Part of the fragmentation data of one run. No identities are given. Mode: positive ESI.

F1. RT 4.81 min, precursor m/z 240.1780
199.018;100,
183.929;71,
157.971;42,
200.197;42,
202.046;39,
142.912;34,
200.022;34,
138.094;31,
161.916;30,
121.102;26,
184.897;25,
205.046;25,
160.914;24,
143.909;24,
183.180;21,
116.986;20,
156.036;20,
160.995;20,
224.141;20,
163.073;19,
143.164;19,
155.031;18,
181.940;18,
123.122;18,
159.022;18,
195.066;17,
201.064;17,
184.168;16,
198.922;16,
185.941;16,
188.122;15,
156.993;14,
166.930;14,
226.110;14,
224.174;13

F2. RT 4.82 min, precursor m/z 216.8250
96.961;100,
133.925;52,
203.143;43,
137.988;27,
178.010;27,
201.040;17,
92.903;13,
135.929;12,
61.001;10,
176.007;9,
179.995;9,
130.007;8,
205.085;7,
94.895;6,
128.946;6,
114.971;6,
83.052;6,
134.935;6,
126.954;5,
170.031;5,
141.008;5,
142.067;5,
159.009;4,
204.091;4,
177.933;4,
137.923;4,
149.958;4,
121.103;4,
114.980;3,
133.952;3,
183.007;3,
183.065;3,
98.960;3,
133.991;3,
188.096;3,
161.057;3

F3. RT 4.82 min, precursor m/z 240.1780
199.019;100,
136.942;42,
156.958;36,
157.026;34,
201.926;34,
202.185;29,
183.930;26,
218.982;21,
222.113;21,
125.010;19,
130.151;19,
197.930;19,
72.941;19,
99.057;19,
198.001;19,
159.029;17,
182.015;17,
201.033;17,
100.932;17,
226.083;17,
142.906;16,
144.965;16,
199.937;16,
221.033;15,
200.200;15,
72.993;14,
199.988;13,
202.965;13,
224.162;13,
225.941;13,
95.933;13,
201.023;12,
198.067;12,
171.015;12,
137.028;11,
153.972;11

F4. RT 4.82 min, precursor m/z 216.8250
96.961;100,
133.928;69,
137.986;45,
135.925;25,
110.960;23,
92.901;18,
156.962;13,
161.130;10,
200.058;10,
160.007;10,
158.961;9,
178.013;7,
94.965;7,
203.096;7,
112.978;6,
180.005;6,
119.087;6,
155.066;6,
141.010;5,
180.102;5,
196.013;5,
202.086;5,
174.093;5,
149.973;5,
138.967;4,
142.081;4,
149.023;4,
162.097;4,
180.032;4,
198.088;4,
203.082;4,
203.139;4,
88.964;4,
177.015;4,
140.958;4,
178.026;3

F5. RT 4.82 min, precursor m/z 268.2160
228.234;100,
185.042;65,
263.759;46,
86.062;40,
102.093;40,
188.907;30,
153.904;28,
225.099;26,
100.078;24,
143.980;20,
209.066;18,
160.029;16,
222.133;16,
212.885;16,
227.044;15,
229.078;14,
210.102;14,
146.984;13,
210.043;13,
158.918;13,
197.135;12,
225.054;12,
225.145;12,
188.979;12,
148.962;11,
171.861;11,
194.016;11,
212.020;11,
185.026;11,
143.028;10,
209.008;10,
235.100;10,
86.056;9

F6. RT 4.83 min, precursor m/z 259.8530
204.953;100,
132.999;49,
135.001;33,
201.908;32,
160.960;28,
179.930;27,
177.930;25,
219.054;21,
204.941;18,
133.008;18,
197.872;16,
178.924;15,
215.081;14,
183.029;12,
222.968;12,
203.076;9,
219.911;8,
178.963;8,
95.091;8,
60.005;8,
196.961;8,
221.924;8,
127.052;7,
127.032;6,
57.059;6,
164.900;6,
177.939;6,
159.118;5,
180.961;5,
217.911;5,
123.043;5,
136.003;5,
174.966;5,
197.073;5,
221.109;5,
246.117;5

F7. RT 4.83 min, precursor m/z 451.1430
412.181;100,
413.264;81,
410.245;73,
368.992;60,
412.160;58,
196.983;51,
410.187;46,
369.114;32,
352.117;31,
155.190;31,
410.153;31,
261.056;29,
155.070;27,
355.994;26,
350.879;25,
193.056;23,
370.988;21,
281.084;21,
387.171;21,
366.955;21,
293.903;20,
335.007;20,
387.151;20,
399.887;20,
409.199;20,
368.160;19,
348.307;19,
369.139;19,
351.128;19,
331.103;18,
411.287;18,
366.237;17,
366.292;16,
237.067;16,
257.821;16,
351.025;16

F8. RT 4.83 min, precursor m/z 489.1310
408.128;100,
410.129;71,
367.100;61,
369.102;34,
368.104;16,
409.117;14,
409.137;13,
232.079;10,
366.101;10,
426.140;10,
385.113;7,
365.088;6,
411.124;6,
407.131;6,
365.105;5,
335.064;4,
428.135;4,
427.134;3,
366.119;3,
411.165;3,
452.201;2,
387.114;2,
350.042;2,
339.065;2,
426.115;2,
365.043;2,
233.085;2,
333.061;2,
325.045;2,
141.092;2,
246.090;2,
447.117;2,
218.063;2,
406.131;2,
406.109;2,
299.025;2

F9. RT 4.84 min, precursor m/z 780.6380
184.074;100,
185.077;15,
537.519;12,
526.130;9,
695.796;8,
124.999;5,
715.158;5,
605.555;4,
625.475;4,
86.102;4,
685.632;4,
588.931;4,
650.587;3,
495.235;3,
555.136;3,
697.244;3,
578.398;3,
686.326;3,
373.372;3,
593.005;3,
638.132;3,
639.647;3,
540.707;3,
617.287;3,
556.039;3,
722.156;3,
557.988;3,
157.859;2,
429.190;2,
557.547;2,
596.238;2,
493.190;2,
644.689;2,
579.481;2,
648.367;2,
460.289;2

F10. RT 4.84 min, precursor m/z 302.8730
88.023;100,
185.934;20,
223.867;19,
183.929;19,
256.265;11,
132.960;10,
122.083;9,
261.063;9,
172.860;8,
90.017;8,
124.002;8,
189.931;7,
199.896;7,
206.918;7,
226.978;6,
179.013;6,
174.880;6,
261.097;6,
219.869;6,
128.871;5,
215.092;5,
172.875;5,
89.016;5,
265.011;5,
173.873;5,
244.972;4,
75.062;4,
233.031;4,
151.019;4,
241.247;4,
247.941;4,
197.911;4,
262.901;4,
262.848;4,
236.995;4,
259.137;4

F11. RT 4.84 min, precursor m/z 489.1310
408.129;100,
410.129;69,
367.102;68,
369.104;44,
409.135;29,
368.102;19,
366.106;10,
232.076;8,
365.081;6,
407.135;6,
411.129;5,
385.113;4,
428.138;4,
299.025;4,
218.059;4,
288.136;4,
426.150;3,
339.058;3,
406.137;3,
426.127;3,
467.131;3,
406.110;3,
335.062;3,
246.094;2,
311.020;2,
315.071;2,
401.172;2,
370.106;2,
257.942;2,
451.130;2,
351.125;2,
330.163;2,
311.048;2,
299.108;2,
409.092;2,
333.059;2

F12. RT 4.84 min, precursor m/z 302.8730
88.023;100,
256.261;42,
204.953;36,
74.064;31,
172.863;24,
174.881;20,
257.266;19,
122.083;17,
205.082;16,
201.909;14,
221.911;13,
223.857;13,
97.027;13,
173.864;12,
191.910;11,
182.912;9,
172.874;9,
151.028;9,
287.231;9,
264.086;8,
215.086;8,
162.877;7,
205.025;7,
215.893;7,
188.098;7,
263.079;6,
246.967;6,
197.018;6,
162.971;6,
190.884;6,
224.876;6,
262.965;6,
152.946;6,
182.847;6

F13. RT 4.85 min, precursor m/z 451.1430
369.134;100,
413.261;93,
147.122;39,
409.151;39,
376.809;36,
387.183;34,
410.194;34,
412.172;32,
233.825;32,
318.939;29,
237.075;27,
390.966;27,
395.870;27,
329.058;26,
443.117;26,
155.075;25,
324.349;25,
414.150;23,
411.161;22,
409.137;22,
246.219;22,
347.016;21,
413.176;21,
162.042;19,
338.058;18,
322.928;18,
325.033;18,
329.981;17,
412.249;17,
155.978;17,
265.927;16,
390.170;16,
409.196;16,
369.026;16,
369.748;16,
377.877;16

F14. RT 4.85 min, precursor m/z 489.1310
408.127;100,
410.127;92,
367.103;88,
369.102;39,
409.130;29,
368.105;14,
366.102;12,
428.137;11,
426.132;9,
411.130;8,
406.134;8,
365.094;7,
232.075;6,
351.137;5,
385.110;5,
407.123;4,
427.141;4,
365.074;3,
407.099;3,
288.134;3,
232.064;3,
370.100;3,
299.109;3,
311.028;3,
295.847;3,
410.291;3,
218.059;3,
407.143;3,
123.117;3,
231.021;2,
321.057;2,
361.072;2,
386.114;2,
410.195;2,
384.110;2,
247.025;2

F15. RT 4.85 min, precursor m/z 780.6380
184.075;100,
86.098;13,
185.081;11,
536.006;7,
125.000;5,
740.636;5,
612.155;4,
553.127;4,
683.963;4,
613.486;3,
649.127;3,
552.091;3,
656.006;3,
656.252;3,
124.082;3,
652.736;3,
699.297;3,
632.040;3,
676.016;3,
526.458;3,
626.751;3,
500.250;3,
522.976;3,
747.336;3,
311.272;2,
684.914;2,
701.173;2,
517.935;2,
611.161;2,
642.621;2,
647.686;2,
673.003;2,
685.690;2,
559.733;2,
650.108;2,
720.693;2

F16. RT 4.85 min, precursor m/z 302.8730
256.259;100,
256.269;53,
257.265;22,
88.025;14,
178.058;11,
286.271;9,
223.863;8,
218.020;6,
122.084;6,
183.933;6,
172.867;5,
215.026;4,
284.259;4,
213.059;4,
88.079;4,
148.068;4,
57.069;4,
199.021;4,
173.877;4,
156.073;4,
217.861;4,
88.071;3,
74.064;3,
245.030;3,
221.042;3,
277.162;3,
254.124;3,
188.907;3,
222.967;3,
205.916;3,
172.859;2,
147.874;2,
155.994;2,
256.115;2,
176.922;2,
254.083;2

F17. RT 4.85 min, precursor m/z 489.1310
408.127;100,
367.102;78,
410.128;69,
369.100;40,
409.130;24,
365.086;19,
368.103;16,
385.116;15,
407.126;14,
366.104;11,
426.141;10,
232.077;8,
428.140;8,
387.111;6,
311.022;5,
411.135;5,
449.135;5,
335.062;5,
304.777;4,
259.105;4,
299.115;3,
251.083;3,
299.018;3,
408.254;3,
333.061;3,
410.224;3,
365.120;3,
309.030;3,
406.134;3,
411.118;2,
218.060;2,
408.011;2,
443.213;2,
426.123;2,
231.073;2,
474.233;2

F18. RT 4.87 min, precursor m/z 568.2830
289.130;100,
155.073;91,
347.130;39,
245.101;37,
217.111;36,
453.492;30,
485.087;29,
295.854;27,
111.043;20,
452.925;20,
467.081;19,
500.116;18,
487.116;15,
247.108;14,
391.867;14,
541.076;14,
322.941;14,
418.861;14,
446.481;14,
493.901;14,
513.141;13,
453.123;13,
489.077;13,
511.395;13,
379.827;12,
484.534;12,
486.055;12,
73.034;12,
330.977;12,
510.089;12,
529.285;12,
440.012;12,
360.358;11,
432.205;11,
470.074;11,
529.396;11

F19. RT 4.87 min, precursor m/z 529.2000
489.132;100,
471.110;79,
471.131;68,
285.096;40,
472.118;34,
483.181;32,
429.178;28,
471.083;22,
491.132;19,
245.050;19,
446.788;15,
489.223;14,
443.208;12,
416.717;12,
370.414;10,
431.862;10,
457.212;10,
428.112;9,
441.526;9,
129.059;9,
409.277;8,
357.776;8,
432.123;8,
484.195;8,
427.244;8,
444.080;8,
447.304;8,
311.106;7,
400.999;7,
416.259;7,
447.155;7,
466.706;7,
298.976;7,
324.270;7,
367.930;7,
459.043;7

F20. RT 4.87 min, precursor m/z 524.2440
245.103;100,
465.191;30,
289.125;27,
341.761;27,
441.131;25,
363.123;19,
442.858;19,
423.330;17,
380.839;16,
479.190;16,
365.150;16,
215.914;15,
442.130;15,
439.213;15,
366.872;13,
447.276;13,
346.085;12,
397.049;12,
401.083;12,
342.934;11,
424.473;11,
468.145;11,
204.946;11,
246.114;11,
370.737;11,
444.175;11,
404.926;10,
307.897;10,
111.045;10,
448.065;10,
205.030;9,
432.800;9,
441.739;9,
267.060;9,
374.021;9,
481.340;9

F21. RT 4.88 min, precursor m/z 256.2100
133.001;100,
219.058;41,
217.019;35,
174.962;32,
158.955;23,
147.059;22,
215.275;22,
197.876;21,
188.085;19,
96.960;17,
214.108;16,
171.008;16,
195.943;16,
215.086;15,
175.932;14,
199.018;13,
188.905;13,
178.032;13,
176.929;11,
200.081;11,
170.919;11,
160.909;11,
156.958;10,
200.017;10,
156.870;10,
154.909;9,
186.955;9,
189.861;9,
195.879;9,
214.220;8,
217.060;8,
128.960;8,
170.018;8,
140.960;7,
144.172;7,
171.971;7

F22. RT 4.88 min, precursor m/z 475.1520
475.157;100,
351.132;12,
395.147;11,
435.177;6,
393.157;4,
352.129;4,
397.163;4,
436.174;3,
395.878;3,
396.148;3,
301.091;3,
396.118;2,
395.735;2,
389.041;2,
392.157;2,
285.978;2,
409.059;2,
326.012;1,
396.101;1,
433.134;1,
436.152;1,
301.069;1,
394.178;1,
259.073;1,
438.175;1,
222.996;1,
329.184;1,
415.166;1,
309.764;1,
451.257;1,
397.135;1,
309.009;1,
358.839;1,
413.136;1,
262.853;1,
143.126;1

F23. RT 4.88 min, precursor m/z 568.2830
289.130;100,
155.077;54,
245.101;47,
485.103;45,
529.125;39,
155.066;33,
73.028;31,
396.060;31,
387.890;28,
552.477;28,
290.138;28,
508.042;26,
471.123;26,
345.880;25,
548.638;24,
199.101;24,
498.036;24,
417.947;23,
438.467;22,
117.070;21,
489.087;20,
494.969;20,
485.211;20,
435.829;20,
371.180;19,
382.366;19,
280.085;19,
411.130;19,
506.193;18,
290.126;18,
312.702;18,
289.114;18,
420.873;17,
426.108;17,
504.716;17,
528.096;17

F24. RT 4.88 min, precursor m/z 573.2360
262.259;100,
527.214;74,
512.277;61,
560.867;59,
262.246;48,
513.146;47,
514.990;40,
491.057;39,
353.052;39,
365.323;35,
544.545;31,
340.074;29,
486.862;28,
515.234;27,
485.133;26,
280.259;26,
250.246;23,
429.075;23,
458.182;23,
480.452;23,
263.257;23,
395.822;21,
312.339;21,
490.032;21,
517.374;21,
493.043;20,
438.925;18,
486.948;18,
201.919;18,
473.362;17,
505.136;17,
509.116;17,
178.065;17,
430.100;16,
535.268;16,
378.984;16

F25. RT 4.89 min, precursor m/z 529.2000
471.118;100,
489.133;34,
371.008;26,
331.017;24,
472.115;19,
288.908;18,
488.207;18,
489.152;18,
321.375;17,
483.189;15,
447.145;14,
489.109;13,
364.901;12,
217.960;12,
451.008;12,
405.751;11,
346.214;11,
368.128;11,
430.752;10,
472.134;10,
365.143;10,
410.122;9,
413.253;9,
118.077;9,
424.131;9,
484.169;9,
109.102;8,
204.948;8,
214.947;8,
443.206;8,
450.163;8,
474.511;8,
404.800;8,
387.259;8,
336.184;8,
397.827;8

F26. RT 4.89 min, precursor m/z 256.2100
133.003;100,
219.057;43,
172.997;26,
194.940;19,
216.935;19,
160.913;17,
198.891;15,
216.905;15,
196.915;14,
188.905;14,
200.905;14,
147.981;13,
214.121;13,
191.952;12,
99.006;12,
196.900;12,
218.908;10,
171.058;9,
155.030;9,
174.911;9,
256.206;8,
121.011;8,
184.116;8,
172.874;8,
216.914;8,
160.904;8,
160.975;7,
164.002;7,
176.924;7,
241.124;7,
186.910;7,
135.877;7,
187.925;7,
211.032;7,
172.912;6,
198.908;6

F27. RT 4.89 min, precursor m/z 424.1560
387.065;100,
343.053;32,
341.249;32,
396.186;25,
293.089;24,
366.927;22,
389.005;22,
356.883;19,
386.973;18,
290.941;16,
365.314;16,
383.112;16,
343.717;16,
302.865;15,
298.847;15,
295.802;14,
311.088;14,
336.034;14,
259.841;13,
240.844;13,
385.077;13,
327.056;12,
336.200;12,
129.977;12,
365.158;12,
211.907;12,
387.244;11,
238.980;11,
349.059;11,
384.181;11,
327.315;11,
109.101;10,
165.092;10,
296.198;10,
149.018;10,
294.939;10

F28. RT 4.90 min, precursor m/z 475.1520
475.159;100,
351.133;92,
395.147;59,
393.159;25,
436.169;25,
395.166;21,
352.132;19,
351.114;16,
396.138;15,
415.181;12,
438.196;11,
350.864;10,
321.814;10,
438.147;9,
369.145;9,
365.072;9,
397.160;8,
394.171;8,
395.881;8,
280.844;7,
353.972;7,
377.977;6,
437.184;6,
318.311;6,
438.182;5,
437.135;5,
291.104;5,
369.988;5,
373.459;5,
395.861;5,
336.375;5,
353.130;5,
373.944;5,
312.120;5,
328.738;5,
338.272;5

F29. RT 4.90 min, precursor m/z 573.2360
262.259;100,
534.298;55,
263.254;48,
554.432;45,
262.246;42,
446.915;35,
513.130;35,
501.188;34,
482.071;27,
527.210;25,
246.872;24,
398.818;24,
561.371;23,
280.264;23,
407.098;23,
438.731;23,
503.258;23,
531.136;21,
446.861;21,
491.108;21,
534.112;19,
319.089;19,
526.082;19,
458.742;18,
495.057;18,
531.189;18,
347.926;17,
375.987;17,
455.778;17,
457.436;17,
482.362;17,
490.155;17,
506.107;17,
296.908;16,
396.012;16,
528.219;16

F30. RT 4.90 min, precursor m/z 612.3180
468.025;100,
485.036;75,
483.018;71,
525.031;61,
415.251;57,
359.914;55,
357.063;44,
529.092;44,
155.071;40,
467.113;38,
555.130;38,
402.899;37,
440.353;36,
470.033;33,
529.043;33,
535.128;31,
213.138;29,
363.104;29,
477.442;29,
503.437;29,
529.017;29,
452.385;28,
531.261;28,
289.133;28,
532.028;28,
495.166;27,
416.776;26,
534.025;24,
455.738;23,
471.480;23,
577.080;23,
438.774;22,
87.048;21,
503.497;21,
505.102;21,
420.964;21

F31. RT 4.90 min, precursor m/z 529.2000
471.118;100,
489.132;35,
483.188;29,
490.133;26,
294.045;21,
406.780;20,
285.977;18,
431.086;14,
437.149;14,
188.910;13,
349.216;13,
356.912;13,
519.884;12,
370.008;12,
472.120;12,
313.022;11,
366.162;11,
483.166;11,
448.966;11,
487.033;11,
387.039;11,
233.904;10,
219.041;10,
487.331;10,
374.909;9,
447.149;9,
450.139;9,
497.376;9,
73.029;9,
385.314;9,
427.447;9,
462.090;9,
491.115;9,
356.407;9,
376.806;9,
443.767;9

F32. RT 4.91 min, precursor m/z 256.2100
133.003;100,
238.900;41,
171.061;29,
188.914;29,
133.999;28,
160.914;26,
219.073;25,
144.170;25,
216.902;24,
176.932;24,
147.021;23,
174.963;23,
170.950;21,
221.189;21,
156.912;21,
182.942;19,
199.022;19,
217.025;18,
197.865;18,
171.854;18,
86.068;17,
219.096;17,
199.007;17,
60.004;16,
197.040;16,
144.179;16,
162.008;16,
169.860;15,
241.074;15,
99.014;15,
238.142;15,
131.002;15,
155.026;14,
131.974;14,
100.024;13,
159.929;13

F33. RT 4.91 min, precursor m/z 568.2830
541.464;100,
414.031;83,
398.828;80,
245.108;63,
486.113;55,
413.461;53,
471.078;53,
111.042;53,
347.337;51,
376.888;51,
421.995;47,
388.937;45,
411.825;45,
488.905;43,
409.965;42,
312.045;41,
415.440;40,
431.701;40,
485.105;39,
289.124;38,
263.153;38,
483.195;35,
457.467;35,
482.106;35,
526.363;35,
527.395;35,
429.190;34,
464.721;34,
488.545;34,
489.136;33,
529.113;33,
554.047;33,
215.087;33,
403.216;32,
294.050;31,
481.083;31

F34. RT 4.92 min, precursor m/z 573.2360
262.260;100,
535.361;68,
174.998;62,
262.246;61,
501.090;56,
527.202;52,
494.161;48,
280.263;39,
451.059;37,
263.257;36,
490.258;36,
517.132;32,
341.008;31,
446.785;31,
487.178;31,
443.104;29,
221.229;27,
381.427;27,
362.943;25,
517.709;25,
470.970;25,
440.996;24,
384.168;24,
428.895;24,
393.304;22,
400.373;22,
491.373;22,
470.950;22,
308.922;21,
349.003;21,
417.897;21,
414.960;20,
490.055;20,
386.090;19,
534.154;18,
382.930;18

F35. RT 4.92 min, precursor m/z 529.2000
473.035;100,
471.124;72,
529.196;56,
471.101;48,
489.131;31,
472.132;24,
398.919;23,
360.759;23,
384.841;22,
459.002;21,
184.087;19,
365.141;19,
374.146;17,
410.131;17,
483.187;15,
389.371;15,
448.171;13,
326.253;13,
489.023;13,
433.014;12,
369.102;12,
378.746;12,
193.051;11,
376.824;11,
474.039;11,
449.165;11,
387.139;11,
394.828;10,
370.842;10,
409.924;10,
232.915;9,
353.803;9,
245.217;9,
411.761;9,
344.931;9,
349.893;9

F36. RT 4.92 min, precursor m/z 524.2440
426.896;100,
116.076;97,
366.954;80,
483.311;80,
276.118;57,
425.888;56,
338.880;51,
443.166;48,
444.815;47,
359.789;46,
442.146;43,
105.030;43,
189.119;43,
443.915;42,
377.355;39,
422.202;39,
458.822;39,
119.089;38,
320.123;37,
383.261;37,
427.279;35,
433.471;35,
423.978;34,
467.986;33,
441.128;33,
444.276;32,
413.889;31,
425.130;31,
397.822;30,
441.992;30,
489.540;30,
367.847;30,
378.073;30,
245.103;29,
392.852;28,
155.068;27

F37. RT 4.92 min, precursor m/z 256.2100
133.004;100,
176.929;30,
171.063;23,
144.177;22,
196.952;20,
152.942;16,
138.963;13,
141.018;13,
229.198;12,
161.916;12,
218.068;12,
194.989;11,
196.975;11,
113.965;11,
198.939;10,
119.081;10,
217.951;9,
148.982;9,
186.967;9,
217.859;9,
238.104;8,
123.119;8,
176.967;7,
174.980;7,
214.213;7,
219.055;7,
191.955;7,
174.965;6,
237.108;6,
216.903;6,
173.037;6

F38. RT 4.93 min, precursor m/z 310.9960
250.981;100,
295.007;93,
252.966;41,
296.008;21,
268.992;21,
251.979;18,
265.032;18,
267.018;16,
270.972;12,
267.005;12,
297.005;12,
254.954;5,
268.012;4,
253.957;4,
266.035;3,
270.995;3,
269.992;3,
210.934;2,
223.874;2,
248.997;2,
280.954;2,
285.010;2,
271.984;2,
253.979;2,
265.125;1,
264.023;1,
272.956;1,
122.001;1,
283.042;1,
225.873;1,
272.971;1,
268.038;1,
231.087;1,
267.052;1,
230.870;1,
269.019;1

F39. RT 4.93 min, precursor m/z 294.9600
216.900;100,
256.264;65,
188.905;44,
170.906;30,
257.273;29,
160.914;29,
213.890;26,
213.074;26,
196.103;19,
255.047;16,
171.925;15,
174.863;15,
214.920;15,
228.946;14,
269.056;14,
238.940;14,
257.130;14,
235.046;13,
212.916;13,
256.000;13,
163.993;12,
167.923;12,
186.915;12,
254.102;12,
161.923;11,
210.991;11,
214.830;11,
233.096;11,
190.917;10,
201.004;10,
187.013;10,
256.949;10,
207.032;10,
252.955;9,
162.993;9,
196.995;9

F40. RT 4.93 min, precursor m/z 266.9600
250.981;100,
191.001;48,
207.032;26,
252.961;25,
225.045;24,
249.014;21,
210.012;19,
189.910;18,
229.066;18,
248.998;16,
228.235;16,
225.063;13,
182.948;13,
196.965;13,
251.222;13,
227.033;12,
209.033;11,
192.985;11,
246.160;11,
253.043;10,
251.976;10,
210.077;10,
209.008;10,
251.994;10,
227.048;9,
185.981;8,
186.905;8,
230.144;7,
249.179;7,
183.947;7,
197.942;7,
184.203;6,
227.094;6,
200.002;6,
228.153;6,
229.130;5

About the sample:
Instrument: Xevo TQ MS
This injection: run type: blank
Data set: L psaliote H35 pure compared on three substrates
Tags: Hyperparasite fungi
MassIVE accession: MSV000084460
